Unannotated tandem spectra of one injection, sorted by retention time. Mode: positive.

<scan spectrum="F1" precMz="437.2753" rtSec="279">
<mass>183.1165 331.2309 341.2152 350.2067 269.1878 173.0961 349.1936 267.1844 197.1009 125.0607 381.2059 169.1079 377.2224 201.1357 400.2071 300.9688 318.2103 204.0927 320.0196 281.1916 285.1880 343.2103 373.1424 375.1953 331.1877 175.1092 185.0982 309.1918</mass>
<h>1.00 0.98 0.92 0.92 0.73 0.68 0.64 0.63 0.62 0.59 0.59 0.57 0.55 0.54 0.54 0.53 0.51 0.50 0.50 0.49 0.49 0.49 0.49 0.49 0.48 0.47 0.47 0.47</h>
</scan>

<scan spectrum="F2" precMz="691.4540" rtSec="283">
<mass>357.2026 325.1767 358.2062 339.1871 359.2197 326.1805 323.2025 327.1903 439.2046 242.1713 91.0541 179.1050 315.1577 185.1279 324.1977 360.2235 375.2163 391.1774 286.1059 324.1082 337.2386 329.1716 373.1922 233.1355 573.2459 655.3542 356.9739 372.1205</mass>
<h>1.00 0.28 0.18 0.16 0.10 0.08 0.07 0.07 0.07 0.06 0.06 0.05 0.05 0.05 0.05 0.05 0.05 0.05 0.05 0.05 0.05 0.05 0.05 0.05 0.05 0.05 0.05 0.05</h>
</scan>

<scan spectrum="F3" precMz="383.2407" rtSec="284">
<mass>381.2026 325.2160 341.2047 323.2023 381.2693 335.1408 141.0845 343.2209 161.1334 323.1703 342.2166 379.2129 144.9250 227.1766 325.1801 272.0394 285.0735 175.1512 239.0977 359.1841 105.0709 313.0277 344.2299 345.2258 296.1381 272.1543 324.2032 339.2082</mass>
<h>1.00 0.61 0.45 0.42 0.32 0.29 0.28 0.28 0.27 0.27 0.27 0.27 0.26 0.26 0.26 0.25 0.25 0.25 0.25 0.25 0.24 0.24 0.24 0.24 0.23 0.22 0.22 0.22</h>
</scan>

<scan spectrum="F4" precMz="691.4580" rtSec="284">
<mass>357.2020 358.2038 325.1776 339.1890 358.2532 359.2200 341.2163 321.1844 355.1903 325.2124 689.2748</mass>
<h>1.00 0.25 0.22 0.11 0.08 0.07 0.06 0.05 0.05 0.04 0.04</h>
</scan>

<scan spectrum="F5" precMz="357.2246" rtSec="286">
<mass>339.1916 325.1764 299.1597 340.1957 326.1830 323.2006 355.1883 355.2771 299.1979 345.7013 312.1678 133.1031 300.1656 343.2134 173.0930 321.1778 300.1909 324.1941 281.1860 341.2041 322.1834 212.1555 282.6995 273.2284 355.2311 113.0977 151.1490 340.2560</mass>
<h>1.00 0.89 0.42 0.33 0.24 0.24 0.18 0.13 0.12 0.11 0.10 0.10 0.10 0.10 0.09 0.09 0.08 0.08 0.07 0.07 0.07 0.07 0.06 0.06 0.06 0.06 0.06 0.06</h>
</scan>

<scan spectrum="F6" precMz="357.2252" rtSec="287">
<mass>325.1768 339.1928 299.1598 340.1958 326.1801 321.1814 300.1659 323.1981 312.1669 355.1864 341.2012 337.1714 197.1389</mass>
<h>1.00 0.81 0.31 0.21 0.16 0.16 0.12 0.10 0.10 0.07 0.06 0.06 0.04</h>
</scan>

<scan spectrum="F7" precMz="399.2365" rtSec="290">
<mass>397.1976 339.1897 357.2017 355.1797 340.1955 369.2030 385.2355 309.1757 315.1362 314.1851 346.1911 363.2492 171.1164 229.1933 356.1791 397.3106 365.1782 367.1888 203.1440 171.0826 358.1960 351.8377 375.2126 356.2369 134.1054 163.1078 359.2139 382.2131</mass>
<h>1.00 0.61 0.55 0.26 0.23 0.20 0.16 0.15 0.15 0.14 0.14 0.14 0.13 0.13 0.13 0.13 0.12 0.12 0.11 0.11 0.11 0.10 0.10 0.10 0.10 0.10 0.10 0.10</h>
</scan>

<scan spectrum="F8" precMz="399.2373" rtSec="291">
<mass>397.1968 339.1923 309.1831 310.1804 355.1849 369.2044 397.2974 327.2304 385.2339 259.1272 340.1957 368.1924 179.0676 325.2134 330.1758 343.2247 299.2380 314.1918 127.0721 130.0017 269.2286 133.1032 107.0875 218.1417 232.1096 325.1691 345.9173 175.1274</mass>
<h>1.00 0.54 0.53 0.25 0.24 0.18 0.17 0.15 0.15 0.15 0.15 0.15 0.15 0.14 0.13 0.13 0.12 0.12 0.12 0.12 0.12 0.11 0.11 0.10 0.10 0.10 0.10 0.10</h>
</scan>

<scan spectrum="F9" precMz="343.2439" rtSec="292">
<mass>341.2074 283.2060 265.1950 325.2146 281.1906 195.1188 223.1522 183.1171 225.1297 239.1437 253.1936 299.2001 269.2502 157.0798 179.0916 160.1295 172.9852 111.0838 170.1054 325.1691 241.1542 129.0709 198.0908 300.2075 155.0868 171.1142 173.1371 176.1242</mass>
<h>1.00 0.58 0.56 0.55 0.32 0.31 0.30 0.28 0.26 0.25 0.22 0.22 0.21 0.20 0.20 0.19 0.19 0.18 0.18 0.18 0.18 0.18 0.18 0.18 0.17 0.17 0.17 0.17</h>
</scan>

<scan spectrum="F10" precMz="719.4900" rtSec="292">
<mass>399.2125 343.2238 341.2066 400.2169 340.1960 339.1934 342.2144 345.2382 401.2262 397.2001 403.2455 287.1703 386.2406 385.2289 344.2309 402.2314 398.1989 404.2485 362.8549 220.0975 348.2008 343.2865 347.2397 360.0404 387.2721 310.1053 402.2673 373.1981</mass>
<h>1.00 0.64 0.30 0.27 0.23 0.21 0.19 0.18 0.18 0.17 0.16 0.14 0.12 0.11 0.10 0.10 0.09 0.09 0.09 0.08 0.08 0.08 0.08 0.07 0.07 0.07 0.07 0.06</h>
</scan>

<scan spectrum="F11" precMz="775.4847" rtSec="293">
<mass>399.2141 400.2159 339.1914 397.1963 309.1833 401.2237 403.2444</mass>
<h>1.00 0.20 0.11 0.11 0.08 0.07 0.05</h>
</scan>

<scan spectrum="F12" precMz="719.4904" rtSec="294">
<mass>399.2123 343.2213 400.2165 341.2071 339.1929 401.2240 345.2386 342.2066 397.1948 340.1964 398.1894</mass>
<h>1.00 0.35 0.32 0.18 0.16 0.12 0.11 0.10 0.08 0.05 0.05</h>
</scan>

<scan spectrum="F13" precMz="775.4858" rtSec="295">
<mass>399.2139 400.2169 339.1929 309.1817 401.2218 397.1980</mass>
<h>1.00 0.33 0.12 0.12 0.07 0.05</h>
</scan>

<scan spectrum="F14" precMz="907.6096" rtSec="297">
<mass>399.2124 400.2133 531.3297 339.1911 483.1604 401.2201 453.2920 531.1773 383.2181 313.1674 535.1869 532.3309 484.1198 327.2346 397.2215 415.1748 339.1182 367.1839 309.1870 398.2533 482.1866 518.7086 293.0155 366.2618 395.2490 868.1503 402.2205 454.2969</mass>
<h>1.00 0.48 0.18 0.16 0.12 0.09 0.08 0.08 0.08 0.08 0.07 0.07 0.07 0.06 0.06 0.06 0.05 0.05 0.05 0.05 0.05 0.05 0.05 0.05 0.05 0.05 0.04 0.04</h>
</scan>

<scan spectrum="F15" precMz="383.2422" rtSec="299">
<mass>381.1989 323.1956 330.7032 185.1274 343.2167 235.1292 123.1141 346.1498 216.9087 183.1159 344.2311 319.1577 381.2497 191.0216 322.1936 314.1898 361.3813 259.1301 312.1615 325.1864 340.1307 310.1502 322.9941 265.1935</mass>
<h>1.00 0.43 0.30 0.28 0.27 0.26 0.26 0.26 0.24 0.23 0.23 0.22 0.22 0.21 0.21 0.21 0.21 0.20 0.20 0.20 0.20 0.19 0.19 0.19</h>
</scan>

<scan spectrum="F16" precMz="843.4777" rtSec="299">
<mass>399.2133 400.2180 467.2032 339.1885 384.2239 468.2026 395.3087 461.1813 387.0873 415.1753 359.2435 396.8651 402.2318</mass>
<h>1.00 0.30 0.16 0.10 0.07 0.06 0.05 0.05 0.05 0.05 0.05 0.04 0.04</h>
</scan>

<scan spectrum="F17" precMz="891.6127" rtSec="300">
<mass>399.2130 339.1978 396.2000 698.0933 457.3009 296.0003 365.1245 383.2129 400.2194 889.3867 396.9325 589.2188 416.1855 521.2637 142.9480 482.1871 119.0895 415.2077 577.8605 381.1761 403.7165 498.9072 515.2661 877.9583 445.2415 686.2151 211.0206 432.1304</mass>
<h>1.00 0.16 0.10 0.10 0.10 0.10 0.09 0.09 0.09 0.09 0.09 0.09 0.09 0.09 0.09 0.09 0.08 0.08 0.08 0.08 0.08 0.08 0.08 0.08 0.08 0.08 0.08 0.08</h>
</scan>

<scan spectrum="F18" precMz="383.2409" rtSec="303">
<mass>381.2034 323.1957 301.2107 318.1635 200.9406 284.2104 341.2145 328.2296 352.8760 225.0877 155.9272 258.1992 318.2238 355.1748 190.0467 327.2269 376.7481 325.2083 299.1965 289.9892 381.2658 226.0769 230.8228 336.1975 354.1518 381.3116 157.9838 198.0907</mass>
<h>1.00 0.75 0.74 0.39 0.37 0.33 0.33 0.32 0.32 0.31 0.31 0.30 0.30 0.30 0.29 0.29 0.29 0.29 0.28 0.27 0.27 0.26 0.26 0.26 0.25 0.24 0.23 0.23</h>
</scan>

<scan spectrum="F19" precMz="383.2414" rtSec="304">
<mass>321.1913 325.1768 381.2023 343.2300 125.0605 323.1930 137.0275 340.2231 344.2372 363.2720 182.1052 284.1502 309.8600 339.0056 346.2430 117.0724 231.1012 199.1115 209.1032 247.1235 312.0461 253.1915 325.2086 360.2481 381.2769 365.2126 173.1292 192.1456</mass>
<h>1.00 0.83 0.82 0.69 0.54 0.53 0.51 0.51 0.51 0.51 0.49 0.49 0.49 0.49 0.48 0.47 0.47 0.45 0.45 0.45 0.43 0.42 0.42 0.42 0.41 0.40 0.39 0.39</h>
</scan>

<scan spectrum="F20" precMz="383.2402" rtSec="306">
<mass>381.2011 301.2164 255.2058 324.2047 283.2005 161.0904 325.2159 181.0863 365.2546 336.9426 287.2041 237.1141 311.2363 173.1005 303.2166 325.1790 362.1769 265.2006 148.1187 312.8516 232.1036 340.9466 343.2178 307.1411 144.0925 185.1387 287.1400 165.0236</mass>
<h>1.00 0.36 0.34 0.25 0.23 0.22 0.22 0.22 0.22 0.20 0.18 0.18 0.18 0.18 0.18 0.18 0.17 0.17 0.16 0.16 0.16 0.16 0.16 0.16 0.15 0.15 0.15 0.15</h>
</scan>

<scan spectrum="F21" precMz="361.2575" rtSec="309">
<mass>283.2053 359.2220 259.2030 99.0433 243.1738 199.1480 284.2058 183.1145 215.1737 301.2177 119.0850 255.2030 241.1968 266.2032 225.1641 155.0872 185.1349 197.1324 209.1297 131.0841 327.2266 344.2336 241.1616 299.2004 181.0892 341.2132 265.1975 225.1300</mass>
<h>1.00 0.55 0.49 0.33 0.28 0.28 0.25 0.23 0.22 0.19 0.19 0.18 0.18 0.18 0.17 0.17 0.17 0.17 0.16 0.16 0.16 0.16 0.15 0.15 0.15 0.15 0.14 0.14</h>
</scan>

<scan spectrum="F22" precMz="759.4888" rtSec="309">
<mass>399.2137 400.2151 309.1843 381.2052 367.1895 383.2162 355.1803 187.9517 399.2882 267.9689 401.2220 363.1285 310.1923 352.1968 382.2090 399.8172 149.0916 296.8956 384.1737 384.2265 578.9154 684.9879 346.9368 350.0380 368.1968 262.9181 339.1747 294.9718</mass>
<h>1.00 0.37 0.34 0.23 0.19 0.19 0.16 0.12 0.11 0.11 0.11 0.10 0.10 0.10 0.09 0.09 0.09 0.09 0.09 0.09 0.09 0.09 0.09 0.09 0.09 0.08 0.08 0.08</h>
</scan>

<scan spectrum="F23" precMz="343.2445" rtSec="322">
<mass>283.2046 265.1901 284.2076 341.2095 121.1002 301.2199 223.1496 239.1760 143.0885 325.2162 267.2097 253.2132 233.0683 285.2150 319.1083 329.2361 266.2004 173.1317 97.1038 102.9966 111.0795 174.1333 255.2077 196.9664 277.1796 327.1936 133.1056 195.1304</mass>
<h>1.00 0.37 0.36 0.33 0.20 0.20 0.19 0.19 0.19 0.18 0.17 0.13 0.13 0.12 0.12 0.12 0.12 0.12 0.11 0.11 0.11 0.11 0.11 0.11 0.11 0.11 0.11 0.11</h>
</scan>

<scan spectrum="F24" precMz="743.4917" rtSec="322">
<mass>383.2188 384.2219 385.2249 341.2119 323.1971 226.9490 386.2505 698.7409 131.0883 667.0651 688.7985 294.1549 329.2325</mass>
<h>1.00 0.17 0.16 0.11 0.08 0.06 0.06 0.05 0.05 0.04 0.04 0.04 0.04</h>
</scan>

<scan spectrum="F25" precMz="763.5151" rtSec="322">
<mass>383.2191 384.2186 399.1958 401.2250 385.2359 407.1850 407.2218 403.2417 326.2211 341.2159 441.3040 532.3303 641.7675 696.8749 458.1614 706.3885 557.7532 404.2449 401.1935 689.7441 338.9834 381.1794 537.3047 324.2019 342.2150 357.1573 747.6920 188.1423</mass>
<h>1.00 0.20 0.16 0.14 0.12 0.11 0.10 0.09 0.08 0.08 0.08 0.08 0.08 0.08 0.07 0.07 0.07 0.07 0.07 0.07 0.07 0.07 0.07 0.06 0.06 0.06 0.06 0.06</h>
</scan>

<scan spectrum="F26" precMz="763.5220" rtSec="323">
<mass>383.2195 384.2208 403.2386 401.2292 339.1768 385.2262 323.1997 399.2045 555.1469 233.1164 369.1861 235.0984 381.2602 388.2387 401.0976 242.1213 238.9399 384.1524 624.5923 699.9285 300.9537 306.0773 302.1320 444.3345 463.1956 130.0376 230.9885 311.1880</mass>
<h>1.00 0.29 0.22 0.22 0.13 0.12 0.11 0.11 0.08 0.08 0.08 0.07 0.07 0.07 0.07 0.07 0.06 0.06 0.06 0.06 0.06 0.06 0.06 0.06 0.06 0.06 0.06 0.06</h>
</scan>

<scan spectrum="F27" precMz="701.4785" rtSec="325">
<mass>383.2167 341.2057 384.2222 343.2202 342.2123 299.1973 344.2257 323.1928 385.2346 339.1875 141.1499 309.1815 292.9128 345.2720 361.1950 231.1424 339.2422 320.1280 399.2261 699.8326 416.9966 231.1727 377.8984 265.9710 163.0757 173.1389 337.1830 338.1363</mass>
<h>1.00 0.41 0.23 0.21 0.20 0.11 0.10 0.09 0.08 0.07 0.07 0.06 0.06 0.06 0.05 0.05 0.05 0.05 0.05 0.05 0.05 0.05 0.05 0.05 0.05 0.05 0.05 0.05</h>
</scan>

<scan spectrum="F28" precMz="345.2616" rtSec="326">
<mass>343.2219 283.2055 265.1935 285.1822 327.2282 299.1965 287.2388 328.2361 173.1305 285.2227 224.1535 301.2161 185.0976 325.2151 173.0928 241.1915 191.1028 267.2057 284.2070 223.1487 269.2254 210.1308 342.2102 255.2075 241.1580 313.2094 119.0827 257.1953</mass>
<h>1.00 0.85 0.34 0.31 0.23 0.19 0.17 0.17 0.16 0.16 0.15 0.14 0.13 0.13 0.12 0.12 0.12 0.12 0.12 0.11 0.11 0.10 0.10 0.09 0.09 0.09 0.08 0.08</h>
</scan>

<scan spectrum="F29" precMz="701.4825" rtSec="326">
<mass>383.2174 341.2067 384.2242 343.2208 323.1993 385.2209 387.2565 342.2073 299.1920 399.2166 419.2736 344.2192 621.7999 339.1917 402.2383 658.8450 343.1237 345.2414 359.2163 361.1573 520.7902 327.2218 215.0600 554.7712 288.0735 359.8690 360.2210 362.2056</mass>
<h>1.00 0.52 0.38 0.20 0.18 0.17 0.17 0.15 0.14 0.12 0.11 0.10 0.10 0.10 0.08 0.08 0.08 0.08 0.08 0.08 0.08 0.08 0.08 0.08 0.07 0.07 0.07 0.07</h>
</scan>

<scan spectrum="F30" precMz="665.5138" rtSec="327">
<mass>345.2388 341.2068 342.2096 344.2318 346.2415 327.2241 343.2229 301.1709 106.0763 342.2435 493.4720 363.2591 383.2126 133.9857 527.1989 161.0972 377.2297 508.3774 328.2354 361.2254 381.1976 218.8938 323.1917 339.1984 349.1393 509.4862 129.0522 259.1936</mass>
<h>1.00 0.85 0.35 0.32 0.30 0.27 0.20 0.14 0.13 0.12 0.12 0.11 0.11 0.11 0.11 0.10 0.10 0.10 0.09 0.09 0.09 0.09 0.09 0.09 0.09 0.09 0.09 0.09</h>
</scan>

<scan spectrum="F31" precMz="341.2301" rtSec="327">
<mass>283.2066 241.1593 309.1830 163.1138 213.1268 153.0650 227.1395 299.1951 339.1980 339.2900 198.1075 228.1452 173.1289 174.1018 209.1138 324.3752 291.8344 205.1190 143.0856 242.2080 251.1710 253.1982 197.0970 105.0704 237.1611 283.1686 285.1899 224.8004</mass>
<h>1.00 0.89 0.59 0.34 0.33 0.30 0.28 0.27 0.27 0.24 0.23 0.23 0.21 0.20 0.20 0.20 0.20 0.20 0.19 0.19 0.19 0.19 0.19 0.19 0.19 0.19 0.19 0.18</h>
</scan>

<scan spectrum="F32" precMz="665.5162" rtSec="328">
<mass>341.2077 345.2396 346.2459 342.2118 359.2141 343.2198 147.0882 108.0467 269.1894 283.1436 230.9883 329.2494 486.7716 245.1869 386.2608 261.0710 325.2180 273.1222 286.1852 314.2208 327.2338 205.1190 274.7227 312.8959 158.0157 417.1674 595.2982 191.0954</mass>
<h>1.00 0.75 0.35 0.30 0.13 0.13 0.10 0.10 0.10 0.09 0.09 0.09 0.09 0.09 0.09 0.08 0.08 0.08 0.08 0.08 0.08 0.08 0.08 0.08 0.08 0.08 0.08 0.07</h>
</scan>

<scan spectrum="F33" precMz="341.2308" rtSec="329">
<mass>283.2043 241.1598 239.1485 242.1550 227.1420 201.1242 199.1146 283.1685 265.1924 187.1055 189.1322 197.1330 339.1955 243.1996 197.0911 242.1953 284.2065 127.1131 215.1454 228.1395 323.2290 309.1831 133.0887 281.1860 327.2097 217.8966 265.3091 186.8009</mass>
<h>1.00 0.25 0.15 0.15 0.15 0.15 0.13 0.12 0.12 0.11 0.11 0.11 0.11 0.10 0.10 0.09 0.09 0.09 0.09 0.09 0.09 0.09 0.08 0.08 0.08 0.08 0.08 0.08</h>
</scan>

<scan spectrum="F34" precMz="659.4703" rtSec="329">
<mass>341.2091 342.2116 345.2452 359.2233 343.2169 360.2278 375.1258 339.1945 226.9533 281.9859</mass>
<h>1.00 0.34 0.15 0.10 0.07 0.06 0.06 0.04 0.04 0.04</h>
</scan>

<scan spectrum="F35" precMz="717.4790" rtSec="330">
<mass>341.2063 399.2142 400.2190 342.2103 401.2259 417.2196 440.2319 359.2211 361.2441 341.2848 263.1224 299.1802 572.0369 227.1419</mass>
<h>1.00 0.49 0.15 0.10 0.08 0.07 0.06 0.06 0.05 0.04 0.04 0.04 0.04 0.04</h>
</scan>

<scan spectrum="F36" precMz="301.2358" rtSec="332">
<mass>165.0908 283.2047 259.2042 299.2010 241.1936 239.1779 137.0938 135.1155 255.2119 163.1141 172.1215 187.1480 145.0965 199.1468 142.0762 190.1302 105.0707 166.0945 215.1460 242.1587 260.2068 184.1208 258.2802 189.1260 171.1159 200.1476 241.1530 131.0844</mass>
<h>1.00 0.76 0.35 0.34 0.32 0.22 0.19 0.18 0.17 0.16 0.16 0.15 0.15 0.15 0.15 0.14 0.14 0.14 0.13 0.13 0.13 0.12 0.12 0.12 0.11 0.11 0.11 0.11</h>
</scan>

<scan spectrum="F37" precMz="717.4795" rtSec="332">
<mass>341.2071 399.2139 342.2068 400.2153 441.2219 401.2279 361.2208 354.0523 399.1577 138.0020 304.1854 359.2191 429.1552 468.7564 344.2221 397.1526 551.1062</mass>
<h>1.00 0.81 0.28 0.21 0.07 0.05 0.05 0.05 0.05 0.05 0.04 0.04 0.04 0.04 0.04 0.04 0.04</h>
</scan>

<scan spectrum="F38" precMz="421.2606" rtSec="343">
<mass>220.9313 384.2018 226.9591 165.1273 183.1145 227.0610 377.1825 281.1943 357.1330 173.0862 265.1502 321.1509 356.1071 390.2356 411.1168 361.0620 382.2736 347.1819 383.2290 253.1959 281.1042 299.2032 367.0187 255.8753 345.2455 354.9215 263.1191 321.0680</mass>
<h>1.00 0.95 0.90 0.89 0.84 0.83 0.83 0.78 0.78 0.76 0.76 0.76 0.76 0.76 0.76 0.75 0.75 0.73 0.73 0.71 0.71 0.71 0.71 0.70 0.70 0.70 0.68 0.68</h>
</scan>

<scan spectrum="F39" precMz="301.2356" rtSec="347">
<mass>283.2094 255.2138 168.0912 133.1013 170.1042 171.1139 273.2252 215.1401 239.1790 197.1319 201.1228 191.0976 139.1121 157.1136 121.1016 256.9075 290.0822 72.0406 136.1196 215.1120 287.2402 149.0972 286.2215 125.0930 144.0628 152.1134 123.1135 183.1233</mass>
<h>1.00 0.65 0.55 0.53 0.52 0.51 0.50 0.47 0.47 0.44 0.42 0.38 0.37 0.34 0.33 0.33 0.33 0.33 0.33 0.33 0.33 0.31 0.31 0.31 0.30 0.30 0.30 0.30</h>
</scan>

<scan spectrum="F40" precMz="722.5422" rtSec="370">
<mass>705.4697 357.1952 171.1189 539.7613 383.2218 652.7376 247.1981 358.1699 364.9310 380.7950 606.7851 634.8550 657.1016 196.1463 435.2512 301.1377 302.1396 400.2223 341.2035 468.7377 256.9633 259.1337 330.1466 493.4163 125.1361 362.1993 603.8135 719.4850</mass>
<h>1.00 0.97 0.87 0.87 0.85 0.83 0.80 0.80 0.80 0.77 0.75 0.73 0.73 0.72 0.72 0.70 0.70 0.70 0.68 0.68 0.67 0.67 0.67 0.67 0.65 0.65 0.65 0.65</h>
</scan>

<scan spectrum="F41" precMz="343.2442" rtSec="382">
<mass>145.1008 341.2083 159.1171 283.1614 121.0991 201.1634 283.2018 267.2168 143.0847 171.1165 227.0385 149.1327 202.1636 115.9169 270.1946 133.0976 330.2120 223.1457 122.1008 227.1885 326.2198 117.0702 149.0938 187.0332 324.3802 105.0709 131.0861 297.1763</mass>
<h>1.00 0.50 0.49 0.45 0.43 0.41 0.39 0.35 0.32 0.31 0.31 0.29 0.28 0.26 0.25 0.25 0.24 0.24 0.22 0.22 0.22 0.22 0.22 0.22 0.22 0.21 0.21 0.21</h>
</scan>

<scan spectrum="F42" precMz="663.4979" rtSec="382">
<mass>343.2234 344.2273 343.1863 229.0717 371.2086 341.2061 243.0857</mass>
<h>1.00 0.23 0.14 0.06 0.05 0.04 0.04</h>
</scan>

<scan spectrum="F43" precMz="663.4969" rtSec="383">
<mass>343.2223 343.1810 344.2278 371.2135 353.1965 507.2944 344.1925 335.1923 354.1670 351.1402 211.0619 140.0723 201.1580 359.2140 343.7778 385.1643 261.0946 354.2130 348.1785 386.1490 205.0116 312.1761 341.2074 345.2071 167.0722 349.1891 464.9417 114.1116</mass>
<h>1.00 0.32 0.22 0.21 0.13 0.13 0.10 0.10 0.09 0.09 0.08 0.08 0.08 0.08 0.08 0.08 0.08 0.07 0.07 0.07 0.07 0.07 0.07 0.07 0.07 0.07 0.06 0.06</h>
</scan>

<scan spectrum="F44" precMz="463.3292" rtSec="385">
<mass>111.0376 401.2461 461.2742 246.1797 287.1465 188.1041 227.1823 323.2307 428.9353 447.2556 147.1201 249.1357 180.0834 157.1097 289.1799 157.0766 171.0565 460.7718 342.1746 127.0330 360.8713 377.1951 383.2374 384.2144 258.9352 272.1178 421.3779 172.0625</mass>
<h>1.00 0.98 0.98 0.94 0.92 0.91 0.91 0.91 0.91 0.91 0.87 0.87 0.85 0.83 0.83 0.81 0.81 0.81 0.79 0.77 0.77 0.77 0.77 0.77 0.75 0.74 0.74 0.72</h>
</scan>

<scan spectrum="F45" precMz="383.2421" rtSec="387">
<mass>381.2029 323.1983 343.2166 203.1040 361.2301 284.2101 359.2134 353.2047 228.7533 111.0773 326.2207 228.9550 261.0878 307.1544 367.1920 160.1620 327.2314 345.1288 312.3233 321.1862 325.2085 316.1964 333.2956 343.0655 183.1105 324.1933 158.0687 341.2087</mass>
<h>1.00 0.23 0.10 0.08 0.08 0.08 0.08 0.07 0.07 0.07 0.07 0.06 0.06 0.06 0.06 0.06 0.06 0.06 0.06 0.06 0.06 0.05 0.05 0.05 0.05 0.05 0.05 0.05</h>
</scan>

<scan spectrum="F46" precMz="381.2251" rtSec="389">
<mass>323.1902 162.0996 325.2103 261.0369 168.1749 379.2398 134.0738 341.2058 171.1165 228.0501 339.1926 135.1219 182.9736 219.2099 284.2140 211.0789 324.2029 338.2624 129.1297 141.1246 340.8621 251.0985 364.2399 323.1629 47.9676 98.9736 215.0931 107.0504</mass>
<h>1.00 0.90 0.90 0.86 0.73 0.71 0.70 0.69 0.64 0.64 0.63 0.61 0.60 0.60 0.60 0.59 0.59 0.59 0.57 0.57 0.57 0.56 0.56 0.54 0.53 0.53 0.53 0.51</h>
</scan>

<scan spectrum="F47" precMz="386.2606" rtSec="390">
<mass>384.2189 325.2101 223.1472 284.0765 137.1347 185.1495 199.1453 215.0872 333.1982 148.1308 287.1501 267.1971 383.6684 229.0699 229.8506 133.0137 148.1018 324.1474 367.2614 372.2239 349.0628 383.2100 168.0975 283.2119 226.0233 72.8762 343.1967 378.1479</mass>
<h>1.00 0.73 0.66 0.51 0.46 0.45 0.40 0.40 0.40 0.39 0.39 0.38 0.37 0.36 0.36 0.36 0.36 0.36 0.36 0.36 0.35 0.35 0.34 0.34 0.33 0.31 0.31 0.31</h>
</scan>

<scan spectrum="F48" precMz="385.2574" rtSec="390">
<mass>325.2143 383.2161 326.2148 283.2087 143.0816 359.1447 131.0863 265.2028 145.0966 209.1322 268.2099 324.1978 185.1252 214.9824 280.0864 327.2279 314.7305 376.3279 322.1802 173.1189 149.0964 307.2250 324.3375 245.8866 316.1583 323.2218 361.1290 142.0315</mass>
<h>1.00 0.86 0.38 0.28 0.21 0.19 0.18 0.18 0.17 0.17 0.17 0.17 0.16 0.15 0.15 0.15 0.14 0.14 0.14 0.14 0.13 0.13 0.13 0.12 0.12 0.12 0.12 0.12</h>
</scan>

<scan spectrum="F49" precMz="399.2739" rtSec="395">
<mass>397.2315 341.2074 339.2345 256.8773 107.0895 140.0534 151.0903 357.2142 109.1045 381.3165 187.1149 163.0764 169.9575 149.0209 201.1382 353.0482 241.0429 355.1825 262.9112 247.0797 323.3601 198.9711 170.8537 356.2207 200.1489 205.0658 267.2133 302.1536</mass>
<h>1.00 0.97 0.70 0.62 0.59 0.57 0.57 0.57 0.55 0.54 0.51 0.49 0.49 0.48 0.48 0.46 0.45 0.45 0.43 0.42 0.42 0.41 0.40 0.40 0.39 0.39 0.39 0.38</h>
</scan>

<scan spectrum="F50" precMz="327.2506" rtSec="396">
<mass>267.2105 173.1308 268.2122 225.1615 197.1282 237.1595 157.0961 169.1008 185.1314 183.1149 269.2198 253.1888 325.2414 105.0688 171.1174 199.1480 131.0825 133.0986 285.2248 209.1306 286.3078 156.0897 195.1292 224.1534 223.1486 211.1463 119.0877 158.1095</mass>
<h>1.00 0.38 0.34 0.26 0.23 0.22 0.21 0.19 0.16 0.15 0.14 0.13 0.13 0.13 0.13 0.13 0.12 0.12 0.12 0.12 0.11 0.11 0.11 0.10 0.10 0.10 0.09 0.09</h>
</scan>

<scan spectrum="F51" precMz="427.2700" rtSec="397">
<mass>367.2227 226.9477 383.2159 425.2226 368.2271 385.2305 369.2380 135.1193 220.9305 365.1588 365.2843 369.3688 155.1478 217.1932 137.0646 384.2215 123.1142 285.2544 140.1475 407.3310 137.1321 305.1942 424.4351 161.1305 234.8243 91.0558 185.1383 142.0689</mass>
<h>1.00 0.99 0.89 0.81 0.68 0.67 0.64 0.59 0.59 0.59 0.57 0.56 0.55 0.51 0.47 0.47 0.46 0.45 0.44 0.43 0.42 0.42 0.42 0.41 0.39 0.38 0.38 0.37</h>
</scan>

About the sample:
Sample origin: Cyanobacteria
MS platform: maXis
Preparation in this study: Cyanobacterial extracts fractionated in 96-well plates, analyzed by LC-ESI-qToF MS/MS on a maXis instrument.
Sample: method: LC-ESI-qToF MS/MS, maXis
Dataset: Cyanobacteria
